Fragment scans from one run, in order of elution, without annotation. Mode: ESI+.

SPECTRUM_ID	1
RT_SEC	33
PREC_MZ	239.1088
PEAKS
84.046 / 3
84.081 / 10
91.054 / 6
95.049 / 5
107.062 / 4
110.070 / 6
119.049 / 17
120.080 / 4
121.102 / 3
123.044 / 24
123.080 / 8
129.102 / 6
130.088 / 3
133.103 / 4
134.033 / 3
136.076 / 65
137.046 / 5
137.079 / 4
147.045 / 8
147.110 / 3
148.076 / 3
148.111 / 3
162.055 / 6
165.056 / 15
168.078 / 3
176.069 / 3
178.075 / 3
179.057 / 100
180.059 / 10
181.100 / 3
182.082 / 3
193.075 / 4
194.079 / 4
195.086 / 3
224.091 / 32
239.113 / 10

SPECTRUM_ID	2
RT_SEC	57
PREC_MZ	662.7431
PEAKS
84.048 / 4
85.030 / 4
91.041 / 4
97.027 / 5
126.055 / 25
127.041 / 5
128.069 / 5
138.055 / 14
141.020 / 8
144.066 / 25
166.048 / 6
168.065 / 10
183.027 / 5
186.076 / 47
188.067 / 5
189.074 / 5
196.061 / 9
201.088 / 4
204.088 / 51
205.093 / 11
208.062 / 5
214.072 / 18
226.075 / 4
229.119 / 6
247.128 / 5
273.109 / 30
274.114 / 4
291.119 / 100
292.124 / 15
374.157 / 5
418.181 / 8
419.190 / 8
436.192 / 27
437.192 / 4
438.198 / 4
622.028 / 62

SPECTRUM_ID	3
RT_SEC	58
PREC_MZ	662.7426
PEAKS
84.046 / 4
85.029 / 8
96.044 / 5
97.028 / 5
110.060 / 5
113.022 / 8
126.055 / 30
138.054 / 18
141.019 / 6
144.066 / 27
145.067 / 4
166.049 / 5
168.067 / 9
178.049 / 5
183.032 / 4
184.062 / 6
186.076 / 64
187.078 / 4
196.060 / 4
204.087 / 53
205.092 / 4
208.060 / 7
214.073 / 9
226.067 / 4
231.095 / 4
234.073 / 4
249.109 / 7
273.109 / 32
291.118 / 100
292.121 / 15
418.181 / 6
436.195 / 24
437.190 / 11
603.068 / 4
622.028 / 55
639.269 / 5

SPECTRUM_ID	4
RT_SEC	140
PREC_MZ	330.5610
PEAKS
84.082 / 7
130.088 / 5
134.060 / 3
144.044 / 5
162.055 / 100
163.058 / 12
164.070 / 3
184.007 / 5
192.036 / 2
200.002 / 5
202.017 / 14
206.014 / 3
208.061 / 17
218.013 / 5
220.029 / 9
236.025 / 5
238.038 / 9
246.007 / 22
247.011 / 3
254.033 / 5
256.049 / 6
264.018 / 24
268.191 / 8
282.029 / 25
283.032 / 3
300.038 / 3

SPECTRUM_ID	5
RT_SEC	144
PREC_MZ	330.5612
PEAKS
84.081 / 9
130.087 / 7
144.045 / 6
162.056 / 100
163.058 / 10
174.023 / 4
184.007 / 3
190.050 / 2
192.034 / 3
200.003 / 4
202.018 / 14
206.012 / 4
208.061 / 10
210.046 / 3
218.011 / 3
220.028 / 7
224.024 / 3
236.024 / 4
238.039 / 9
246.008 / 21
254.035 / 5
256.050 / 5
264.019 / 21
268.191 / 11
282.029 / 21
283.032 / 2
300.039 / 3

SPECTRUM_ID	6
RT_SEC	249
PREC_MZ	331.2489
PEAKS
95.085 / 46
107.085 / 80
109.100 / 55
119.086 / 60
121.103 / 100
123.083 / 53
131.086 / 77
133.100 / 75
135.082 / 33
135.118 / 62
137.059 / 35
137.099 / 51
145.101 / 63
147.084 / 37
147.119 / 88
149.097 / 71
157.102 / 33
159.115 / 40
161.096 / 90
163.113 / 41
169.103 / 36
171.114 / 63
173.133 / 36
183.117 / 40
185.134 / 62
197.133 / 55
211.113 / 47
212.152 / 37
213.167 / 36
222.142 / 32
223.150 / 86
239.182 / 51
241.199 / 58
269.191 / 56
287.200 / 40
314.176 / 83

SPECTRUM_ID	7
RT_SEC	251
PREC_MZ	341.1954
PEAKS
93.072 / 14
95.084 / 14
105.070 / 10
107.087 / 6
109.102 / 12
111.085 / 6
119.084 / 10
120.084 / 9
123.043 / 8
130.066 / 9
131.085 / 16
133.100 / 9
135.082 / 6
135.117 / 14
136.080 / 6
138.092 / 9
139.109 / 7
144.089 / 8
146.059 / 7
151.112 / 8
157.101 / 7
159.118 / 12
161.133 / 6
163.148 / 7
169.104 / 7
173.132 / 7
175.114 / 10
179.109 / 11
228.046 / 9
231.131 / 8
235.085 / 9
237.092 / 7
253.195 / 7
261.182 / 7
325.161 / 7
341.194 / 100

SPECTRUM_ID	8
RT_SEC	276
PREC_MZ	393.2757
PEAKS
70.066 / 31
79.054 / 36
93.070 / 54
95.086 / 35
105.070 / 46
107.087 / 59
109.102 / 50
119.086 / 43
121.102 / 100
123.082 / 31
131.087 / 48
133.101 / 43
135.118 / 51
147.080 / 51
147.118 / 45
151.076 / 41
157.102 / 45
159.081 / 33
159.119 / 64
169.104 / 32
173.096 / 69
183.118 / 39
187.112 / 47
201.091 / 49
203.106 / 39
215.106 / 39
225.164 / 33
243.175 / 52
245.189 / 34
253.158 / 37
271.173 / 32
328.228 / 51
355.265 / 48
357.256 / 62
358.245 / 31
375.267 / 94

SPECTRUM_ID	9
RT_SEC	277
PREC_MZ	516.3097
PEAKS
109.101 / 3
120.080 / 3
121.064 / 4
123.043 / 4
124.042 / 5
130.088 / 4
131.071 / 4
142.027 / 100
147.115 / 7
149.096 / 4
151.077 / 3
156.078 / 3
159.114 / 4
163.074 / 3
173.132 / 3
180.101 / 4
181.086 / 4
191.105 / 3
195.101 / 4
201.163 / 4
206.081 / 3
229.157 / 3
247.170 / 3
267.119 / 3
275.202 / 3
310.179 / 7
319.239 / 3
337.253 / 3
351.185 / 6
357.281 / 6
369.195 / 15
387.209 / 5
401.308 / 6
402.309 / 4
433.160 / 3
451.166 / 5

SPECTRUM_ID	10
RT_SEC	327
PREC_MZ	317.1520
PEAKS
105.071 / 3
120.083 / 4
121.091 / 5
123.118 / 3
124.076 / 5
134.099 / 3
136.114 / 4
138.091 / 9
145.101 / 2
147.118 / 4
149.097 / 3
160.044 / 3
162.094 / 2
171.118 / 3
180.102 / 100
181.105 / 9
182.108 / 2
192.033 / 4
196.064 / 2
204.033 / 19
205.034 / 2
206.049 / 23
207.054 / 4
222.044 / 15
223.046 / 2
224.061 / 15
225.061 / 4
240.055 / 18
242.070 / 11
243.075 / 2
255.213 / 3
258.066 / 4

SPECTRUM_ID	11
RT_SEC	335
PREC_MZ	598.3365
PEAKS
146.060 / 3
162.055 / 100
163.058 / 11
180.102 / 2
190.050 / 41
191.054 / 5
208.061 / 53
209.064 / 6
337.253 / 3
355.264 / 6

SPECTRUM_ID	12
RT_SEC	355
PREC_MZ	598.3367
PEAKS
146.060 / 12
162.055 / 100
163.058 / 9
190.050 / 52
191.053 / 6
208.060 / 83
209.064 / 10
245.154 / 4
337.253 / 3
355.263 / 59
356.267 / 15

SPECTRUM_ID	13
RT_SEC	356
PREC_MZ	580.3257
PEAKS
107.087 / 3
128.049 / 3
135.118 / 2
145.100 / 3
146.060 / 75
147.063 / 4
147.116 / 5
159.115 / 3
161.131 / 6
162.055 / 100
163.058 / 12
173.133 / 3
174.055 / 39
181.082 / 3
190.049 / 49
191.055 / 6
192.065 / 41
199.144 / 3
208.060 / 63
209.065 / 6
213.165 / 3
237.112 / 3
245.152 / 7
247.169 / 4
255.212 / 3
259.171 / 3
267.124 / 3
271.183 / 4
273.186 / 5
319.242 / 4
335.221 / 6
337.250 / 7
355.263 / 84
356.265 / 24
357.275 / 3
577.333 / 3

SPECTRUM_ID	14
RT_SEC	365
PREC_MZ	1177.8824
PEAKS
339.268 / 10
340.272 / 3
357.279 / 100
358.282 / 45
359.285 / 5
375.289 / 33
376.292 / 9
393.299 / 4
767.581 / 5
768.584 / 3
785.591 / 26
786.594 / 14
787.598 / 4

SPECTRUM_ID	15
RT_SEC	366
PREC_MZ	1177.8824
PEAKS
339.268 / 6
357.279 / 100
358.282 / 27
359.285 / 3
373.273 / 2
375.289 / 18
376.293 / 5
767.580 / 3
785.590 / 13
786.594 / 7

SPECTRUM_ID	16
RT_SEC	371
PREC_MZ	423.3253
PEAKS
79.055 / 2
81.069 / 2
93.069 / 6
105.070 / 4
107.086 / 4
111.081 / 3
119.084 / 4
121.065 / 2
121.101 / 7
123.042 / 5
133.101 / 5
135.082 / 3
147.119 / 4
149.060 / 2
149.096 / 100
149.132 / 5
150.100 / 11
157.102 / 4
159.116 / 4
161.133 / 3
163.110 / 3
173.131 / 2
175.109 / 5
177.093 / 3
181.085 / 2
185.133 / 4
187.148 / 3
189.127 / 12
189.164 / 2
193.081 / 2
201.127 / 3
201.164 / 7
203.143 / 9
213.163 / 3
239.178 / 2
421.217 / 3

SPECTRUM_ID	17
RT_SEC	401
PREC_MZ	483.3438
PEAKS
95.085 / 3
98.984 / 7
109.101 / 3
123.041 / 2
155.010 / 13
173.021 / 5
181.082 / 2
239.238 / 3
308.294 / 2
313.274 / 100
314.277 / 16
339.288 / 11
340.291 / 3
481.289 / 8
483.342 / 66

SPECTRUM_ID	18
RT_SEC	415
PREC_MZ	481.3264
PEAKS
81.069 / 2
95.085 / 4
97.065 / 3
109.103 / 4
119.082 / 3
123.043 / 5
123.080 / 7
125.097 / 3
137.097 / 3
139.005 / 2
139.073 / 3
147.116 / 3
149.097 / 6
151.106 / 3
160.122 / 3
163.073 / 4
165.092 / 4
173.134 / 3
177.089 / 4
177.131 / 2
178.095 / 3
179.084 / 2
181.083 / 5
184.072 / 3
187.036 / 6
187.148 / 2
209.076 / 5
235.131 / 4
237.110 / 3
251.128 / 3
295.148 / 6
307.163 / 3
315.228 / 4
317.244 / 11
479.263 / 8
481.327 / 100

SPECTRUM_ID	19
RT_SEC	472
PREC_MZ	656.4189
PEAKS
87.048 / 2
103.042 / 2
109.100 / 2
117.091 / 3
123.041 / 5
137.057 / 6
175.133 / 4
179.066 / 2
181.086 / 3
195.098 / 2
197.078 / 3
209.077 / 3
211.094 / 2
221.111 / 3
223.092 / 2
237.105 / 2
253.100 / 2
255.118 / 3
267.122 / 3
271.117 / 2
293.135 / 3
313.160 / 2
313.195 / 2
329.159 / 3
331.212 / 2
341.157 / 2
361.185 / 3
369.192 / 2
381.187 / 2
397.179 / 2
477.266 / 2
535.307 / 2
593.340 / 2
627.418 / 3
627.923 / 2
656.417 / 100

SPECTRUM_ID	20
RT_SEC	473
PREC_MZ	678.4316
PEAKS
97.066 / 3
99.045 / 5
103.039 / 4
117.090 / 4
123.042 / 8
131.072 / 3
137.056 / 7
157.100 / 3
175.131 / 10
179.068 / 5
181.085 / 4
193.084 / 3
197.078 / 8
209.079 / 3
211.093 / 5
237.108 / 4
253.107 / 3
255.118 / 6
267.118 / 3
271.112 / 5
283.113 / 3
295.156 / 3
311.150 / 3
313.173 / 3
313.199 / 4
323.141 / 4
323.179 / 3
331.208 / 5
341.156 / 3
347.164 / 3
385.184 / 3
403.194 / 6
463.249 / 4
649.435 / 5
676.492 / 3
678.430 / 100

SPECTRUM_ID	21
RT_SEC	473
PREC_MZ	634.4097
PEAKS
87.042 / 2
99.081 / 3
103.038 / 2
115.077 / 4
117.091 / 4
123.040 / 6
123.078 / 2
137.059 / 3
159.139 / 2
175.132 / 4
181.084 / 5
195.098 / 2
197.077 / 6
211.090 / 2
233.174 / 2
237.113 / 2
251.123 / 2
253.100 / 2
253.138 / 2
255.119 / 3
255.154 / 2
293.133 / 2
307.150 / 2
309.165 / 2
311.147 / 2
329.155 / 5
335.219 / 3
337.233 / 3
351.178 / 2
371.233 / 2
375.201 / 4
433.238 / 3
549.322 / 2
605.399 / 3
631.451 / 5
634.404 / 100

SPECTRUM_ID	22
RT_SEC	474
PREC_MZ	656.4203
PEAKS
103.038 / 4
117.090 / 4
123.042 / 9
123.080 / 4
137.058 / 8
175.133 / 4
181.082 / 6
191.066 / 3
193.084 / 4
195.100 / 2
197.077 / 3
209.078 / 5
223.093 / 6
233.174 / 3
237.111 / 3
239.091 / 4
251.092 / 3
253.103 / 3
253.142 / 2
267.114 / 3
283.120 / 3
285.129 / 2
295.148 / 3
313.162 / 3
323.145 / 3
329.159 / 4
339.142 / 4
341.153 / 5
351.177 / 3
361.178 / 3
369.192 / 3
627.423 / 4
627.908 / 2
653.352 / 2
653.415 / 2
656.417 / 100

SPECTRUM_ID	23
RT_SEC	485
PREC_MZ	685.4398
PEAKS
87.043 / 2
99.081 / 2
113.059 / 2
117.091 / 4
123.041 / 9
123.080 / 3
131.069 / 2
137.056 / 6
175.133 / 3
181.081 / 4
193.082 / 3
195.099 / 2
197.080 / 2
209.082 / 3
211.091 / 3
233.174 / 3
235.134 / 2
237.105 / 4
253.102 / 4
255.121 / 4
269.136 / 2
295.147 / 3
323.146 / 2
329.153 / 3
367.176 / 2
369.185 / 3
379.168 / 2
381.182 / 3
397.183 / 2
447.294 / 3
505.341 / 2
651.399 / 2
656.432 / 2
683.325 / 2
683.361 / 3
685.438 / 100

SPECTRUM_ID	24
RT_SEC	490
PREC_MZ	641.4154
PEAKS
99.079 / 2
113.060 / 2
117.091 / 4
121.062 / 3
123.042 / 7
137.059 / 4
139.072 / 2
165.050 / 3
179.068 / 3
181.082 / 4
193.081 / 3
195.099 / 5
197.077 / 7
209.076 / 4
221.114 / 3
223.091 / 2
237.109 / 3
251.125 / 3
253.102 / 2
255.120 / 4
267.118 / 3
271.112 / 2
279.157 / 2
295.148 / 4
313.194 / 2
319.188 / 3
329.156 / 3
331.169 / 2
339.137 / 3
345.148 / 4
351.181 / 2
383.203 / 2
389.249 / 3
612.410 / 10
639.325 / 3
641.413 / 100

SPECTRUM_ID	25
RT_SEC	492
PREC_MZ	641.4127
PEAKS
97.065 / 5
99.044 / 5
121.063 / 5
123.040 / 16
137.057 / 11
153.051 / 6
179.101 / 5
181.083 / 12
193.081 / 6
195.095 / 5
197.077 / 11
207.101 / 5
209.077 / 8
211.092 / 9
221.115 / 5
237.107 / 12
253.104 / 5
255.119 / 6
267.118 / 4
279.159 / 4
281.141 / 5
283.113 / 5
295.115 / 4
295.148 / 7
313.160 / 4
327.140 / 5
329.157 / 4
339.147 / 5
341.156 / 7
355.169 / 5
367.172 / 7
381.189 / 5
612.402 / 6
612.913 / 6
639.338 / 6
641.413 / 100

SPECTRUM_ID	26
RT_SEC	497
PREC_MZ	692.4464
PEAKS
103.039 / 3
115.076 / 2
117.091 / 4
123.041 / 5
137.058 / 3
157.122 / 2
175.131 / 4
179.103 / 3
181.083 / 2
191.103 / 2
193.083 / 2
195.097 / 3
197.080 / 3
209.075 / 3
211.093 / 3
223.096 / 2
251.125 / 2
255.120 / 3
271.113 / 2
279.233 / 2
295.150 / 2
311.150 / 2
313.163 / 2
329.157 / 4
345.150 / 2
357.148 / 2
369.185 / 2
381.188 / 2
383.165 / 2
387.194 / 3
403.198 / 2
491.274 / 2
663.438 / 2
665.407 / 2
689.486 / 3
692.445 / 100

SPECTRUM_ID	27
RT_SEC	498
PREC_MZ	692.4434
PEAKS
109.101 / 3
117.090 / 3
123.040 / 12
123.080 / 5
133.082 / 3
137.057 / 6
153.050 / 3
175.132 / 5
181.083 / 8
193.083 / 3
195.100 / 3
197.076 / 4
209.078 / 5
211.092 / 4
223.093 / 3
233.175 / 5
237.109 / 4
255.119 / 5
267.116 / 4
281.135 / 3
311.144 / 4
313.159 / 3
325.160 / 3
329.157 / 6
331.205 / 2
339.142 / 3
375.200 / 4
377.192 / 2
385.177 / 3
387.190 / 4
389.236 / 3
403.188 / 4
663.442 / 3
663.944 / 4
689.471 / 2
692.447 / 100

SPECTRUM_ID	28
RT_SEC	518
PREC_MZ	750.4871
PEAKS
99.080 / 2
115.075 / 2
117.090 / 5
123.040 / 4
133.084 / 2
137.057 / 3
147.100 / 2
175.130 / 3
179.102 / 2
181.081 / 4
193.082 / 2
195.098 / 3
197.076 / 4
209.078 / 2
233.172 / 2
235.128 / 2
255.116 / 2
271.117 / 2
295.149 / 2
309.160 / 2
311.146 / 2
329.153 / 4
385.182 / 2
389.245 / 2
403.189 / 2
433.236 / 2
447.291 / 2
491.278 / 2
505.323 / 3
549.322 / 2
721.983 / 2
747.472 / 9
747.808 / 8
748.146 / 5
748.483 / 2
750.484 / 100

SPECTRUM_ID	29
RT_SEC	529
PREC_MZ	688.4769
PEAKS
99.044 / 24
115.076 / 27
117.089 / 100
123.041 / 85
123.078 / 27
133.084 / 24
137.055 / 54
175.131 / 59
181.083 / 41
193.081 / 28
195.098 / 42
197.076 / 68
209.076 / 56
211.093 / 30
233.173 / 47
235.127 / 24
237.108 / 42
251.121 / 24
255.119 / 38
295.143 / 23
307.151 / 23
325.160 / 31
329.154 / 82
357.146 / 26
369.181 / 38
385.176 / 40
387.195 / 27
389.247 / 62
403.194 / 21
447.288 / 56
505.331 / 64
506.337 / 24
563.366 / 59
621.412 / 31
679.444 / 23
685.377 / 24

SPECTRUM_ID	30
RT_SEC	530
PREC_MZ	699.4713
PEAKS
87.044 / 3
89.059 / 2
99.080 / 2
117.090 / 5
123.041 / 6
123.079 / 2
137.056 / 5
175.132 / 4
181.081 / 4
183.063 / 2
193.082 / 2
195.098 / 2
197.078 / 5
209.077 / 3
211.094 / 3
233.175 / 3
235.130 / 2
237.108 / 4
251.124 / 2
253.101 / 3
255.117 / 3
267.118 / 4
295.150 / 2
325.157 / 2
329.156 / 3
341.154 / 3
369.188 / 2
385.175 / 3
389.247 / 4
397.182 / 2
403.190 / 2
447.288 / 5
505.327 / 3
679.449 / 2
697.340 / 3
699.467 / 100

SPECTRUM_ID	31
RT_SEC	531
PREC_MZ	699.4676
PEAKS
115.075 / 4
117.090 / 4
123.040 / 10
133.085 / 4
137.057 / 7
175.131 / 4
181.082 / 5
183.062 / 3
193.081 / 5
195.097 / 5
197.077 / 5
209.075 / 6
211.092 / 4
223.095 / 3
237.108 / 4
253.102 / 3
255.117 / 5
271.115 / 3
295.149 / 4
311.143 / 3
323.142 / 3
327.140 / 3
329.155 / 5
339.140 / 3
341.153 / 5
359.164 / 3
369.182 / 3
381.184 / 3
383.164 / 3
385.176 / 3
389.251 / 4
397.181 / 4
447.288 / 4
505.329 / 4
563.372 / 4
699.470 / 100

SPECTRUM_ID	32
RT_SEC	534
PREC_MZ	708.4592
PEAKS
117.090 / 3
123.042 / 11
123.080 / 5
133.085 / 9
137.055 / 6
175.133 / 4
177.110 / 4
179.099 / 3
181.084 / 5
183.063 / 4
195.099 / 8
197.076 / 5
197.114 / 3
209.076 / 6
211.090 / 3
223.096 / 3
237.108 / 4
239.122 / 4
249.105 / 3
253.100 / 3
255.118 / 7
267.115 / 5
295.148 / 5
311.144 / 3
329.155 / 7
345.145 / 6
349.185 / 3
365.200 / 3
367.169 / 3
387.198 / 4
401.216 / 3
403.188 / 8
705.419 / 4
705.473 / 6
706.462 / 5
708.454 / 100

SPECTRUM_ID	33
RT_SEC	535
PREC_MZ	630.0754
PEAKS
99.083 / 7
117.090 / 12
123.041 / 24
137.056 / 14
175.132 / 8
181.081 / 12
183.060 / 7
195.098 / 11
197.078 / 24
209.076 / 10
223.061 / 15
223.092 / 6
237.107 / 11
251.125 / 10
253.104 / 8
255.119 / 17
267.002 / 7
267.118 / 8
269.133 / 8
281.049 / 9
285.007 / 8
295.147 / 9
299.061 / 11
311.143 / 11
313.162 / 7
329.154 / 23
341.158 / 11
355.067 / 28
356.069 / 10
359.029 / 11
385.180 / 8
389.250 / 8
627.453 / 7
627.483 / 7
628.388 / 8
630.070 / 100

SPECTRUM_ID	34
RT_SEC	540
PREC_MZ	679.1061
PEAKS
89.060 / 6
95.048 / 4
117.091 / 7
123.041 / 14
133.085 / 5
137.057 / 12
139.074 / 5
157.122 / 7
175.133 / 7
177.088 / 4
179.067 / 4
181.082 / 10
193.084 / 4
195.097 / 4
197.076 / 11
209.076 / 7
211.094 / 4
223.091 / 5
237.106 / 6
253.100 / 7
255.121 / 6
293.168 / 5
295.150 / 5
311.144 / 4
325.157 / 7
329.153 / 6
345.150 / 12
369.181 / 5
381.184 / 5
395.209 / 4
447.291 / 5
505.333 / 5
621.410 / 4
676.422 / 11
677.516 / 4
679.103 / 100

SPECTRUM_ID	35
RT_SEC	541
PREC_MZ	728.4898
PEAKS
89.059 / 2
115.075 / 2
117.089 / 5
123.040 / 5
123.079 / 2
133.085 / 3
137.056 / 2
147.100 / 2
157.119 / 2
175.132 / 2
177.111 / 2
181.083 / 3
186.122 / 2
193.082 / 3
195.098 / 3
197.076 / 3
209.077 / 2
221.113 / 2
237.109 / 3
251.126 / 2
253.104 / 2
255.117 / 3
267.121 / 3
269.132 / 2
295.149 / 2
311.146 / 2
329.151 / 2
349.199 / 2
367.171 / 1
389.246 / 3
447.286 / 3
505.335 / 3
563.374 / 2
679.454 / 2
725.384 / 2
728.489 / 100

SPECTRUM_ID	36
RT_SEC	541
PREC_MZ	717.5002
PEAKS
87.042 / 26
89.059 / 30
115.075 / 29
117.089 / 88
123.041 / 100
133.085 / 33
137.057 / 49
147.101 / 26
157.123 / 28
175.132 / 73
176.136 / 26
179.102 / 28
181.081 / 47
186.120 / 31
197.076 / 53
209.073 / 30
211.093 / 32
223.093 / 33
233.172 / 44
237.109 / 34
255.118 / 40
271.111 / 33
283.112 / 26
313.161 / 26
329.156 / 40
341.153 / 31
385.182 / 32
389.248 / 67
397.178 / 26
447.287 / 90
505.329 / 95
506.338 / 31
563.367 / 40
621.411 / 47
679.458 / 47
715.541 / 26

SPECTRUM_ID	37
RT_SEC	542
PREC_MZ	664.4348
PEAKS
115.074 / 4
123.041 / 13
123.079 / 7
123.115 / 5
133.087 / 4
137.057 / 7
137.096 / 4
175.134 / 5
179.104 / 6
181.083 / 7
193.081 / 9
195.096 / 5
197.076 / 11
209.076 / 9
211.093 / 6
223.090 / 5
255.118 / 9
267.117 / 7
271.112 / 4
295.150 / 4
311.147 / 4
323.140 / 4
329.155 / 10
341.149 / 5
357.145 / 4
375.208 / 4
389.251 / 5
403.192 / 4
462.268 / 4
495.265 / 4
505.332 / 5
563.366 / 6
621.411 / 6
661.331 / 4
661.511 / 5
664.427 / 100

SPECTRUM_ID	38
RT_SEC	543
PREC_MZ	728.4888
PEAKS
89.060 / 3
115.075 / 3
117.090 / 7
123.040 / 9
133.084 / 7
137.057 / 5
144.076 / 3
147.101 / 3
175.130 / 5
177.113 / 4
195.097 / 3
197.077 / 4
209.075 / 3
211.092 / 4
223.093 / 4
233.170 / 3
237.107 / 6
251.124 / 4
253.104 / 3
253.139 / 3
255.120 / 3
267.117 / 5
295.147 / 4
325.161 / 3
329.156 / 4
341.157 / 3
367.167 / 3
367.207 / 3
369.185 / 5
381.185 / 3
389.250 / 3
447.290 / 3
563.367 / 3
725.441 / 3
726.780 / 6
728.487 / 100

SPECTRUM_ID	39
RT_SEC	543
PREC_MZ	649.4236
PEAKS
115.076 / 6
117.089 / 10
123.041 / 15
133.082 / 3
137.057 / 9
153.050 / 4
157.122 / 4
175.131 / 5
179.067 / 4
179.101 / 5
181.081 / 9
195.099 / 6
197.076 / 6
223.093 / 4
235.125 / 5
237.111 / 7
255.121 / 8
295.152 / 4
311.143 / 5
325.165 / 5
329.155 / 11
330.158 / 3
341.151 / 5
343.171 / 3
345.150 / 4
349.191 / 4
393.219 / 4
447.287 / 4
505.328 / 4
646.466 / 4
647.304 / 5
647.343 / 4
647.392 / 4
647.440 / 6
647.485 / 8
649.420 / 100

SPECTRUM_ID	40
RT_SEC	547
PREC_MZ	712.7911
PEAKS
89.060 / 5
99.079 / 4
115.074 / 4
117.090 / 4
121.061 / 4
123.041 / 13
123.078 / 4
133.085 / 8
137.054 / 6
151.072 / 4
175.131 / 4
177.087 / 4
179.103 / 4
181.081 / 5
193.082 / 4
195.097 / 6
197.076 / 5
209.074 / 6
211.093 / 6
223.092 / 5
235.129 / 5
237.108 / 9
251.123 / 4
253.100 / 5
255.119 / 5
267.120 / 5
271.114 / 4
293.134 / 4
295.151 / 5
309.161 / 4
311.144 / 4
323.149 / 4
329.153 / 7
341.151 / 4
447.278 / 5
712.789 / 100

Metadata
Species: Mus musculus
Instrument: maXis
Preparation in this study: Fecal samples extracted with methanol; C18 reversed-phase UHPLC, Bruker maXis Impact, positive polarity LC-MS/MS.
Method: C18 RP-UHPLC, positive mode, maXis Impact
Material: feces
Extract: methanol
Title: SEED Mouse Fecal
Accession: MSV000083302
